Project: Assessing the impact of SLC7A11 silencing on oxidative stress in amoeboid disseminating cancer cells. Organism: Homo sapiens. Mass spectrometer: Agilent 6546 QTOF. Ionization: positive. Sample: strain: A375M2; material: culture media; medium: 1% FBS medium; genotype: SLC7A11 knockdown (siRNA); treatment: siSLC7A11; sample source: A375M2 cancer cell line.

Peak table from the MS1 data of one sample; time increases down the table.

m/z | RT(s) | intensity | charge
407.953 | 548 | 1.2e4 | -
577.898 | 548 | 1.1e4 | -
555.915 | 548 | 1.0e4 | -
714.938 | 548 | 9.6e3 | -
124.059 | 548 | 9.4e3 | -
848.180 | 548 | 9.2e3 | -
661.150 | 548 | 8.9e3 | 1
571.881 | 548 | 8.5e3 | -
418.877 | 548 | 8.3e3 | -
736.918 | 548 | 7.9e3 | -
253.540 | 548 | 7.2e3 | -
192.032 | 548 | 7.1e3 | -
621.862 | 548 | 6.5e3 | -
142.014 | 548 | 6.3e3 | -
524.001 | 548 | 6.2e3 | -
725.995 | 548 | 6.2e3 | -
533.936 | 548 | 6.0e3 | -
677.184 | 549 | 4.7e4 | 1
506.071 | 549 | 3.2e4 | 1
120.988 | 549 | 3.0e4 | -
490.095 | 549 | 2.6e4 | 1
538.977 | 549 | 2.6e4 | 1
100.010 | 549 | 2.6e4 | -
253.061 | 549 | 2.5e4 | 1
501.030 | 549 | 2.5e4 | 1
329.061 | 549 | 2.3e4 | 1
341.996 | 549 | 2.2e4 | 1
343.985 | 549 | 1.5e4 | -
365.967 | 549 | 1.3e4 | -
715.132 | 549 | 1.0e4 | 1
397.204 | 549 | 9.1e3 | -
287.083 | 549 | 8.7e3 | -
721.146 | 549 | 6.7e3 | -
274.116 | 549 | 6.2e3 | -
150.074 | 549 | 6.1e3 | -
681.167 | 550 | 1.9e4 | 1
100.027 | 550 | 1.5e4 | -
363.983 | 550 | 1.4e4 | -
367.084 | 550 | 1.2e4 | -
167.058 | 550 | 8.7e3 | -
846.206 | 550 | 8.1e3 | -
704.018 | 550 | 6.4e3 | -
249.155 | 551 | 4.2e4 | 1
686.071 | 551 | 1.4e4 | 1
516.128 | 551 | 1.3e4 | -
494.143 | 551 | 8.8e3 | -
653.165 | 551 | 8.2e3 | 1
844.229 | 551 | 8.1e3 | -
504.123 | 551 | 7.5e3 | -
702.038 | 551 | 7.2e3 | 1
845.095 | 551 | 6.5e3 | -
708.055 | 551 | 6.4e3 | -
631.187 | 552 | 3.0e4 | 1
664.092 | 552 | 2.6e4 | 1
363.159 | 552 | 1.4e4 | -
543.016 | 552 | 1.3e4 | 1
428.163 | 552 | 9.2e3 | -
718.977 | 552 | 8.8e3 | 1
669.133 | 552 | 8.6e3 | -
510.111 | 552 | 8.1e3 | -
494.136 | 552 | 7.8e3 | 1
615.209 | 552 | 6.4e3 | 1
504.102 | 552 | 6.3e3 | -
527.047 | 553 | 8.9e3 | 1
1025.089 | 553 | 8.1e3 | 1
102.090 | 553 | 7.5e3 | -
361.133 | 553 | 7.3e3 | -
816.228 | 553 | 6.2e3 | -
1047.078 | 553 | 6.0e3 | 1
794.248 | 554 | 3.3e4 | 1
106.064 | 554 | 3.2e4 | -
174.021 | 554 | 1.2e4 | -
345.081 | 554 | 1.1e4 | -
374.913 | 554 | 7.8e3 | -
193.093 | 554 | 6.9e3 | -
778.270 | 554 | 6.5e3 | -
827.154 | 555 | 4.2e4 | 1
105.044 | 555 | 4.2e4 | -
279.131 | 555 | 3.9e4 | 1
108.055 | 555 | 3.6e4 | -
651.191 | 555 | 3.5e4 | 1
146.059 | 555 | 3.1e4 | 1
162.090 | 555 | 2.7e4 | 1
957.310 | 555 | 2.7e4 | 1
121.064 | 555 | 2.6e4 | -
118.064 | 555 | 2.5e4 | -
103.053 | 555 | 2.0e4 | -
696.997 | 555 | 1.9e4 | 1
345.074 | 555 | 1.8e4 | 1
118.040 | 555 | 1.6e4 | -
505.058 | 555 | 1.6e4 | -
849.131 | 555 | 1.5e4 | 1
208.095 | 555 | 1.3e4 | -
133.051 | 555 | 1.3e4 | -
117.056 | 555 | 1.2e4 | -
811.176 | 555 | 1.1e4 | 1
137.058 | 555 | 1.1e4 | -
143.080 | 555 | 1.0e4 | -
1171.217 | 555 | 1.0e4 | 1
558.982 | 555 | 9.3e3 | -
865.101 | 555 | 8.9e3 | 1
233.126 | 555 | 8.4e3 | -
289.116 | 555 | 8.4e3 | -
116.048 | 555 | 7.8e3 | -
1041.062 | 555 | 7.6e3 | 1
507.048 | 555 | 7.4e3 | -
979.290 | 555 | 7.4e3 | 1
941.334 | 555 | 7.0e3 | -
346.136 | 555 | 6.7e3 | -
391.078 | 555 | 6.0e3 | -
243.168 | 556 | 4.1e4 | 1
188.069 | 556 | 1.8e4 | -
425.210 | 556 | 1.0e4 | -
471.349 | 556 | 9.9e3 | -
657.207 | 556 | 8.9e3 | 1
202.106 | 556 | 7.5e3 | -
109.063 | 556 | 6.6e3 | -
113.070 | 556 | 6.3e3 | -
156.100 | 556 | 6.2e3 | -
289.173 | 557 | 4.5e4 | 1
422.137 | 557 | 1.3e4 | 1
145.067 | 557 | 1.1e4 | -
197.088 | 557 | 9.6e3 | -
323.120 | 557 | 8.2e3 | -
229.153 | 557 | 7.7e3 | -
305.110 | 557 | 7.7e3 | -
457.261 | 558 | 7.3e3 | -
295.126 | 558 | 7.0e3 | -
227.137 | 559 | 9.7e3 | -
397.205 | 559 | 8.9e3 | -
363.991 | 559 | 7.6e3 | -
347.049 | 560 | 4.1e4 | 1
281.078 | 560 | 3.8e4 | -
122.044 | 560 | 3.7e4 | -
468.125 | 560 | 2.7e4 | -
331.072 | 560 | 2.7e4 | 1
395.920 | 560 | 2.7e4 | -
518.105 | 560 | 2.6e4 | -
506.071 | 560 | 2.5e4 | -
538.976 | 560 | 1.8e4 | 1
523.004 | 560 | 1.6e4 | -
490.095 | 560 | 1.6e4 | 1
385.971 | 560 | 1.5e4 | -
253.061 | 560 | 1.4e4 | -
144.038 | 560 | 1.4e4 | -
501.030 | 560 | 1.3e4 | -
204.001 | 560 | 1.3e4 | -
242.915 | 560 | 1.3e4 | -
496.111 | 560 | 1.2e4 | 1
329.061 | 560 | 1.2e4 | -
363.980 | 560 | 1.2e4 | -
265.101 | 560 | 1.1e4 | -
682.032 | 560 | 1.0e4 | -
683.145 | 560 | 9.3e3 | -
112.977 | 560 | 9.1e3 | -
555.915 | 560 | 8.8e3 | -
394.155 | 560 | 8.5e3 | -
704.010 | 560 | 7.7e3 | -
732.011 | 560 | 6.4e3 | -
155.153 | 560 | 5.9e3 | -
512.088 | 561 | 2.2e4 | -
401.937 | 561 | 1.7e4 | -
341.995 | 561 | 1.7e4 | 1
544.992 | 561 | 1.6e4 | -
372.173 | 561 | 1.3e4 | -
168.050 | 561 | 1.3e4 | -
566.975 | 561 | 1.2e4 | -
677.126 | 561 | 1.1e4 | -
112.006 | 561 | 9.6e3 | -
407.953 | 561 | 9.5e3 | -
331.084 | 561 | 9.5e3 | -
365.966 | 561 | 9.1e3 | -
577.898 | 561 | 8.6e3 | -
287.083 | 561 | 8.2e3 | -
599.879 | 561 | 6.9e3 | -
124.042 | 561 | 6.7e3 | -
212.038 | 562 | 6.3e3 | -
316.209 | 563 | 1.7e4 | 1
236.898 | 563 | 1.7e4 | -
196.915 | 563 | 6.4e3 | -
118.919 | 564 | 4.0e4 | -
158.959 | 564 | 3.6e4 | -
114.090 | 564 | 2.4e4 | -
176.969 | 564 | 2.2e4 | -
102.925 | 564 | 1.4e4 | -
428.826 | 564 | 1.1e4 | -
298.868 | 564 | 7.2e3 | -
406.168 | 565 | 4.3e4 | -
425.210 | 565 | 1.4e4 | 1
242.031 | 565 | 7.4e3 | -
187.095 | 566 | 3.7e4 | -
243.085 | 566 | 2.0e4 | -
174.021 | 566 | 1.1e4 | -
198.064 | 566 | 6.5e3 | -
591.051 | 566 | 6.1e3 | -
375.100 | 567 | 1.6e4 | 1
407.184 | 567 | 1.5e4 | 1
341.111 | 567 | 1.4e4 | -
543.015 | 567 | 1.4e4 | 1
558.981 | 567 | 1.3e4 | -
300.153 | 567 | 9.7e3 | -
507.047 | 567 | 8.2e3 | -
345.075 | 568 | 4.6e4 | 1
105.044 | 568 | 4.1e4 | -
106.064 | 568 | 4.1e4 | -
279.131 | 568 | 3.1e4 | 1
118.064 | 568 | 2.9e4 | -
121.064 | 568 | 2.5e4 | -
696.997 | 568 | 2.5e4 | 1
312.158 | 568 | 2.2e4 | 1
117.056 | 568 | 1.9e4 | -
103.053 | 568 | 1.7e4 | -
322.134 | 568 | 1.5e4 | 1
116.048 | 568 | 1.3e4 | -
391.078 | 568 | 1.3e4 | -
133.051 | 568 | 1.3e4 | -
865.099 | 568 | 9.6e3 | -
208.095 | 568 | 9.3e3 | -
718.974 | 568 | 7.6e3 | -
1041.061 | 568 | 7.5e3 | 1
160.074 | 568 | 7.3e3 | -
301.083 | 568 | 6.8e3 | -
109.063 | 568 | 6.0e3 | -
957.311 | 569 | 4.3e4 | 1
108.055 | 569 | 4.0e4 | -
146.059 | 569 | 3.2e4 | 1
162.090 | 569 | 2.8e4 | 1
657.207 | 569 | 1.9e4 | 1
118.040 | 569 | 1.8e4 | -
505.058 | 569 | 1.8e4 | 1
188.069 | 569 | 1.5e4 | -
372.119 | 569 | 1.5e4 | -
137.058 | 569 | 1.3e4 | -
233.126 | 569 | 1.1e4 | -
229.153 | 569 | 1.0e4 | -
1171.219 | 569 | 9.2e3 | 1
374.910 | 569 | 6.7e3 | -
979.289 | 569 | 6.7e3 | -
811.176 | 569 | 6.5e3 | 1
1025.091 | 569 | 6.1e3 | -
849.131 | 570 | 1.4e4 | 1
613.244 | 570 | 1.4e4 | 1
130.158 | 570 | 1.2e4 | -
145.064 | 570 | 1.2e4 | -
527.049 | 570 | 1.1e4 | -
298.116 | 570 | 8.2e3 | -
673.173 | 570 | 7.7e3 | 1
251.100 | 570 | 7.3e3 | -
833.165 | 570 | 6.3e3 | 1
346.086 | 570 | 6.0e3 | -
893.315 | 571 | 2.9e4 | 1
571.220 | 571 | 2.5e4 | 1
763.160 | 571 | 1.9e4 | 1
593.212 | 571 | 1.8e4 | 1
290.100 | 571 | 1.6e4 | -
696.532 | 571 | 1.5e4 | 1
291.093 | 571 | 1.0e4 | -
244.094 | 571 | 9.7e3 | -
141.065 | 572 | 4.2e4 | -
124.074 | 572 | 3.7e4 | -
829.321 | 572 | 2.5e4 | 1
101.070 | 572 | 1.7e4 | -
113.070 | 572 | 1.7e4 | -
857.318 | 572 | 1.3e4 | 1
609.179 | 572 | 9.9e3 | -
851.300 | 572 | 9.2e3 | -
197.396 | 572 | 9.1e3 | -
441.063 | 572 | 8.7e3 | -
195.111 | 572 | 8.3e3 | -
320.119 | 572 | 8.3e3 | -
367.063 | 572 | 6.7e3 | -
115.085 | 572 | 6.5e3 | -
127.122 | 572 | 6.3e3 | -
785.139 | 572 | 6.2e3 | -
142.085 | 572 | 6.0e3 | -
529.218 | 573 | 4.3e4 | 1
215.137 | 573 | 3.8e4 | 1
155.080 | 573 | 2.7e4 | -
303.069 | 573 | 2.6e4 | 1
507.225 | 573 | 2.5e4 | 1
765.327 | 573 | 2.5e4 | 1
545.184 | 573 | 1.9e4 | 1
179.116 | 573 | 1.9e4 | -
699.165 | 573 | 1.8e4 | 1
197.362 | 573 | 1.6e4 | -
144.101 | 573 | 1.5e4 | -
787.308 | 573 | 1.4e4 | -
619.169 | 573 | 1.4e4 | 1
861.292 | 573 | 1.4e4 | -
809.293 | 573 | 1.3e4 | -
197.378 | 573 | 1.1e4 | -
615.195 | 573 | 1.1e4 | -
795.132 | 573 | 9.3e3 | -
162.049 | 573 | 9.3e3 | -
108.079 | 573 | 8.7e3 | -
267.063 | 573 | 8.6e3 | -
453.205 | 573 | 8.6e3 | -
603.191 | 573 | 8.2e3 | -
721.144 | 573 | 7.6e3 | -
152.069 | 573 | 7.6e3 | -
244.145 | 573 | 7.3e3 | -
327.083 | 573 | 6.9e3 | -
197.431 | 573 | 6.7e3 | -
374.914 | 573 | 6.3e3 | -
825.296 | 574 | 4.0e4 | 1
220.933 | 574 | 3.1e4 | -
797.299 | 574 | 3.0e4 | 1
539.198 | 574 | 2.6e4 | 1
110.059 | 574 | 2.6e4 | -
561.190 | 574 | 2.6e4 | 1
731.137 | 574 | 2.1e4 | 1
829.271 | 574 | 1.7e4 | -
311.106 | 574 | 1.5e4 | 1
479.022 | 574 | 1.5e4 | -
819.280 | 574 | 1.4e4 | 1
577.157 | 574 | 1.3e4 | -
815.307 | 574 | 1.2e4 | 1
335.040 | 574 | 8.6e3 | -
753.115 | 574 | 8.4e3 | -
633.002 | 574 | 7.9e3 | -
169.141 | 574 | 7.6e3 | -
517.010 | 574 | 6.1e3 | -
169.096 | 575 | 4.7e4 | 1
247.109 | 575 | 4.4e4 | 1
583.173 | 575 | 4.1e4 | 1
202.051 | 575 | 3.2e4 | -
199.106 | 575 | 3.2e4 | 1
139.085 | 575 | 3.1e4 | -
587.146 | 575 | 2.0e4 | 1
615.146 | 575 | 1.6e4 | -
857.266 | 575 | 1.6e4 | 1
176.072 | 575 | 1.5e4 | -
847.279 | 575 | 1.5e4 | 1
128.069 | 575 | 1.5e4 | -
763.109 | 575 | 1.4e4 | -
555.218 | 575 | 1.3e4 | -
841.264 | 575 | 1.3e4 | 1
571.170 | 575 | 1.2e4 | 1
153.064 | 575 | 1.1e4 | -
473.035 | 575 | 1.1e4 | -
199.069 | 575 | 1.1e4 | -
593.159 | 575 | 9.6e3 | -
879.251 | 575 | 9.5e3 | -
494.987 | 575 | 7.8e3 | -
861.244 | 575 | 7.8e3 | -
153.101 | 575 | 7.6e3 | -
686.954 | 575 | 7.4e3 | -
873.234 | 575 | 7.3e3 | -
100.075 | 575 | 7.1e3 | -
108.043 | 575 | 6.8e3 | -
609.127 | 575 | 6.7e3 | -
785.084 | 575 | 6.6e3 | -
102.054 | 575 | 6.4e3 | -
182.108 | 576 | 2.4e4 | -
333.137 | 576 | 2.2e4 | 1
313.050 | 576 | 1.9e4 | -
664.974 | 576 | 1.3e4 | -
558.180 | 576 | 1.1e4 | 1
207.042 | 576 | 9.9e3 | -
359.055 | 576 | 9.6e3 | -
104.999 | 576 | 8.6e3 | -
188.028 | 576 | 7.8e3 | -
110.974 | 576 | 6.9e3 | -
495.019 | 576 | 6.1e3 | -
240.121 | 577 | 4.3e4 | 1
422.138 | 577 | 3.0e4 | 1
510.993 | 577 | 1.6e4 | -
197.088 | 577 | 1.3e4 | -
340.256 | 577 | 1.1e4 | -
290.108 | 577 | 8.8e3 | -
526.959 | 577 | 8.6e3 | -
194.116 | 577 | 8.4e3 | -
273.088 | 577 | 7.2e3 | -
397.205 | 577 | 7.1e3 | -
216.121 | 578 | 4.7e4 | 1
170.116 | 578 | 2.4e4 | 1
611.480 | 578 | 1.5e4 | 1
249.155 | 578 | 1.3e4 | -
669.485 | 578 | 1.3e4 | 1
147.054 | 579 | 8.0e3 | -
633.462 | 579 | 6.1e3 | -
266.136 | 580 | 1.8e4 | -
147.090 | 580 | 1.4e4 | -
117.930 | 580 | 1.1e4 | -
109.942 | 580 | 9.3e3 | -
258.880 | 580 | 6.7e3 | -
118.927 | 580 | 6.3e3 | -
492.192 | 581 | 1.7e4 | 1
451.211 | 581 | 1.4e4 | 1
298.868 | 581 | 1.3e4 | -
214.926 | 581 | 1.2e4 | -
514.175 | 581 | 6.1e3 | -
180.928 | 582 | 1.3e4 | -
140.949 | 582 | 7.9e3 | -
282.890 | 582 | 6.3e3 | -
196.035 | 583 | 2.4e4 | -
174.053 | 583 | 7.3e3 | -
118.946 | 583 | 6.6e3 | -
425.211 | 583 | 6.6e3 | -
158.959 | 584 | 4.8e4 | -
